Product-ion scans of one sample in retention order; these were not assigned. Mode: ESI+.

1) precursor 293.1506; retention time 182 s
(63.9557 : 1),(112.0924 : 1),(173.9493 : 1),(252.8405 : 1),(273.0324 : 1),(273.7474 : 1),(275.1375 : 5),(283.0551 : 1),(293.1502 : 100)

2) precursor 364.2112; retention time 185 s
(195.0770 : 1),(275.0538 : 1),(300.1269 : 1),(318.1013 : 1),(318.1375 : 1),(328.1204 : 1),(332.1853 : 2),(336.1474 : 1),(346.1316 : 2),(346.1731 : 2),(346.2035 : 1),(347.1245 : 1),(364.2134 : 100)

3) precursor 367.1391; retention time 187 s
(61.9240 : 30),(62.9420 : 37),(63.0946 : 38),(88.8999 : 46),(152.8904 : 35),(171.0555 : 44),(214.0026 : 40),(242.7522 : 36),(310.2752 : 38),(349.1404 : 76),(349.1754 : 100),(359.9476 : 39)

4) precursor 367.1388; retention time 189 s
(80.9665 : 34),(89.0935 : 34),(99.0115 : 29),(127.1001 : 31),(140.9663 : 45),(141.8542 : 40),(141.8652 : 36),(163.8560 : 36),(194.8549 : 29),(202.2259 : 33),(212.7979 : 33),(223.8691 : 35),(224.9800 : 31),(244.7937 : 38),(246.0952 : 35),(254.0513 : 38),(270.9297 : 36),(286.1328 : 33),(303.8696 : 33),(349.1400 : 100),(349.1778 : 95)

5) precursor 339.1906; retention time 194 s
(55.0451 : 2),(138.0544 : 2),(168.0982 : 2),(187.1109 : 5),(190.0650 : 2),(204.1373 : 20),(215.9576 : 2),(242.0482 : 2),(254.1112 : 2),(279.1890 : 2),(307.1275 : 5),(321.1076 : 5),(321.1443 : 14),(322.1384 : 37),(339.1939 : 100)

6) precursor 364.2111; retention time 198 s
(195.0752 : 1),(275.0498 : 1),(300.1256 : 1),(318.1342 : 1),(318.1696 : 1),(332.1837 : 4),(346.1312 : 2),(346.1690 : 1),(346.2021 : 1),(364.2112 : 100)

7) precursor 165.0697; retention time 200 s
(119.0850 : 1),(123.0798 : 1),(137.0591 : 1),(137.0955 : 1),(141.0648 : 1),(147.0801 : 1),(165.0691 : 100)

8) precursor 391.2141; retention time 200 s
(52.9815 : 20),(76.0146 : 18),(105.9909 : 21),(108.0814 : 22),(111.9171 : 22),(114.8395 : 19),(126.8920 : 21),(150.8124 : 24),(152.0344 : 35),(154.0609 : 23),(165.0719 : 21),(184.1240 : 30),(193.2293 : 20),(273.3176 : 25),(315.2140 : 22),(325.2718 : 21),(340.1860 : 20),(342.6760 : 23),(359.1232 : 39),(373.1406 : 100),(373.1758 : 82)

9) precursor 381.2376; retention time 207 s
(95.0849 : 1),(105.0692 : 4),(109.1006 : 1),(118.0495 : 1),(119.0850 : 4),(145.1003 : 1),(201.1624 : 3),(211.1471 : 1),(229.1575 : 6),(246.1843 : 15),(299.0532 : 1),(363.1570 : 1),(363.1925 : 1),(363.2283 : 1),(381.2391 : 100)

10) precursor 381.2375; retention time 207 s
(70.0627 : 3),(79.8785 : 3),(95.0439 : 3),(100.1083 : 3),(198.9564 : 2),(246.1850 : 6),(273.0049 : 3),(275.0657 : 3),(363.2223 : 3),(381.2403 : 100)

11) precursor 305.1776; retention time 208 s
(99.0806 : 30),(186.8049 : 11),(243.1583 : 22),(245.0923 : 28),(245.1295 : 21),(259.1087 : 31),(259.1443 : 12),(268.9517 : 12),(273.0885 : 16),(273.1234 : 41),(277.1209 : 18),(287.1028 : 37),(287.1399 : 100),(302.3723 : 12)

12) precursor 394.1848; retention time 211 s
(114.1021 : 8),(236.0675 : 5),(244.2120 : 53),(267.8240 : 2),(288.1256 : 3),(316.1211 : 3),(320.1855 : 4),(330.1350 : 5),(334.1315 : 5),(348.1456 : 7),(348.1812 : 3),(358.1292 : 7),(358.1670 : 2),(362.1284 : 3),(376.1360 : 16),(376.1814 : 7),(376.2120 : 3),(394.1799 : 100)

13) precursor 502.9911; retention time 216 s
(54.9177 : 21),(60.0752 : 24),(73.9444 : 27),(113.9481 : 26),(138.9267 : 24),(140.1382 : 26),(144.1436 : 30),(150.8129 : 35),(165.0660 : 29),(197.2422 : 29),(202.1311 : 27),(258.1223 : 28),(265.9512 : 28),(271.2272 : 25),(345.1270 : 28),(485.1897 : 100)

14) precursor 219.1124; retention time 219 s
(159.0911 : 78),(160.0751 : 67),(173.0955 : 4),(177.1017 : 63),(191.1064 : 3),(201.1020 : 35),(219.1148 : 100)

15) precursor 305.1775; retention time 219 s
(60.9901 : 29),(66.0620 : 33),(73.8764 : 33),(103.8606 : 33),(124.0120 : 37),(129.0648 : 36),(138.9335 : 39),(158.8551 : 38),(194.1263 : 31),(197.8454 : 32),(208.9967 : 33),(245.0910 : 100),(263.1023 : 34),(287.1375 : 87)

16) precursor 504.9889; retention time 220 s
(57.9759 : 32),(67.0687 : 37),(82.9557 : 37),(292.8506 : 37),(312.6724 : 36),(338.1599 : 100),(380.4151 : 44),(445.1999 : 44),(459.4454 : 37),(469.1549 : 41),(482.7938 : 36),(487.1775 : 37)

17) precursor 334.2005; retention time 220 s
(316.1888 : 2),(334.2003 : 100)

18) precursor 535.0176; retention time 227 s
(52.9621 : 36),(72.0403 : 34),(73.0574 : 37),(94.8800 : 44),(124.9632 : 41),(199.0736 : 43),(209.1683 : 41),(235.2292 : 42),(262.1815 : 41),(371.9826 : 40),(415.8232 : 42),(420.6534 : 41),(509.1525 : 38),(517.2224 : 100)

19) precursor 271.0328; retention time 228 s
(108.0439 : 11),(116.0271 : 3),(156.0108 : 100),(157.0143 : 6),(271.0308 : 10)

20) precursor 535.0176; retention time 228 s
(70.0267 : 39),(78.0830 : 37),(121.1018 : 61),(178.8615 : 33),(194.0039 : 42),(201.8482 : 36),(207.1009 : 36),(214.0373 : 36),(225.1432 : 38),(241.8103 : 34),(259.1480 : 36),(355.1489 : 71),(375.1643 : 66),(383.1643 : 39),(419.1728 : 39),(517.2241 : 100),(517.2868 : 58)

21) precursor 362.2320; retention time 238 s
(256.1146 : 1),(273.1231 : 1),(274.1259 : 4),(280.2094 : 1),(284.1090 : 1),(300.1943 : 1),(301.1172 : 1),(302.1205 : 3),(316.1208 : 1),(330.0993 : 1),(344.1170 : 1),(344.1569 : 3),(344.2224 : 1),(362.2315 : 100)

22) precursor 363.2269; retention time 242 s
(317.0559 : 1),(327.2078 : 2),(331.1291 : 1),(335.0647 : 9),(345.1073 : 1),(345.1503 : 1),(345.1811 : 1),(345.2156 : 19),(363.2317 : 100)

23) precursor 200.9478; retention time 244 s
(172.9527 : 4),(176.0616 : 4),(177.0693 : 30),(189.0702 : 2),(191.0850 : 1),(195.0800 : 8),(200.9474 : 100)

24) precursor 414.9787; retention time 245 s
(57.0368 : 25),(77.9826 : 34),(87.9092 : 30),(95.9600 : 36),(113.9031 : 31),(123.9932 : 27),(124.9633 : 48),(125.1408 : 52),(156.1727 : 29),(173.8295 : 30),(185.0367 : 36),(228.0223 : 36),(274.2557 : 32),(279.1569 : 58),(281.3148 : 37),(369.1792 : 51),(371.1085 : 33),(387.1543 : 35),(397.1754 : 100)

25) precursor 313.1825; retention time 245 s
(95.0850 : 6),(109.1009 : 7),(111.0257 : 6),(113.0417 : 8),(115.0568 : 7),(120.0799 : 9),(123.1164 : 12),(141.0363 : 22),(145.1004 : 6),(157.0312 : 30),(159.0469 : 17),(171.0463 : 5),(181.1036 : 8),(185.0629 : 7),(191.1054 : 7),(201.1635 : 9),(209.0989 : 12),(213.0926 : 5),(215.1784 : 10),(225.0939 : 11),(227.1089 : 21),(235.1505 : 10),(249.1664 : 13),(251.1815 : 9),(261.1832 : 5),(277.1610 : 16),(295.1715 : 68),(313.1841 : 100)

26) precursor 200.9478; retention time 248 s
(172.9520 : 3),(176.0613 : 14),(177.0693 : 100),(189.0695 : 5),(195.0801 : 23),(200.9475 : 86)

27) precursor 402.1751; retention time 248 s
(78.0705 : 25),(98.9318 : 26),(161.0158 : 27),(161.1312 : 26),(181.7770 : 29),(196.0422 : 27),(216.1694 : 27),(236.1481 : 96),(244.8601 : 32),(287.0456 : 26),(307.0746 : 26),(326.7640 : 25),(346.8934 : 25),(350.8044 : 25),(356.1501 : 52),(358.2060 : 35),(374.1646 : 30),(384.1497 : 100),(384.1841 : 53),(384.2186 : 74)

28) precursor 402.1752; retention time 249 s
(99.0526 : 16),(104.9018 : 15),(107.0353 : 16),(143.9711 : 16),(163.1871 : 16),(165.0671 : 25),(236.1476 : 100),(245.7303 : 17),(289.1016 : 18),(321.1325 : 29),(339.1430 : 45),(343.1649 : 16),(349.1260 : 33),(356.1524 : 42),(357.1399 : 27),(358.0418 : 18),(358.1710 : 18),(358.2078 : 25),(367.1360 : 20),(370.1344 : 27),(384.1446 : 61),(384.1847 : 35),(384.2191 : 57)

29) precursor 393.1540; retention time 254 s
(55.0775 : 20),(61.9611 : 22),(64.9170 : 21),(69.0618 : 20),(93.9444 : 27),(109.0636 : 22),(121.0498 : 20),(122.9535 : 20),(184.8266 : 22),(329.3625 : 24),(333.1454 : 68),(333.1812 : 22),(347.1221 : 22),(347.1632 : 46),(361.1431 : 43),(361.1789 : 50),(362.4155 : 24),(365.1417 : 23),(375.1559 : 100),(375.1907 : 87),(384.0023 : 55)

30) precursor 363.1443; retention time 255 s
(167.0333 : 100),(207.9819 : 39),(303.1338 : 20),(331.1289 : 20),(333.0045 : 21),(345.1075 : 24),(345.1442 : 23),(345.2150 : 53),(348.0291 : 93)

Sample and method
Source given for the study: environmental samples
Instrument: LTQ Orbitrap Elite
This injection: method: positive mode DDA LC-MS/MS, LTQ Orbitrap Elite; extract: PPL solid-phase extraction; setting: coastal pier, diel sampling; material: seawater dissolved organic matter
Data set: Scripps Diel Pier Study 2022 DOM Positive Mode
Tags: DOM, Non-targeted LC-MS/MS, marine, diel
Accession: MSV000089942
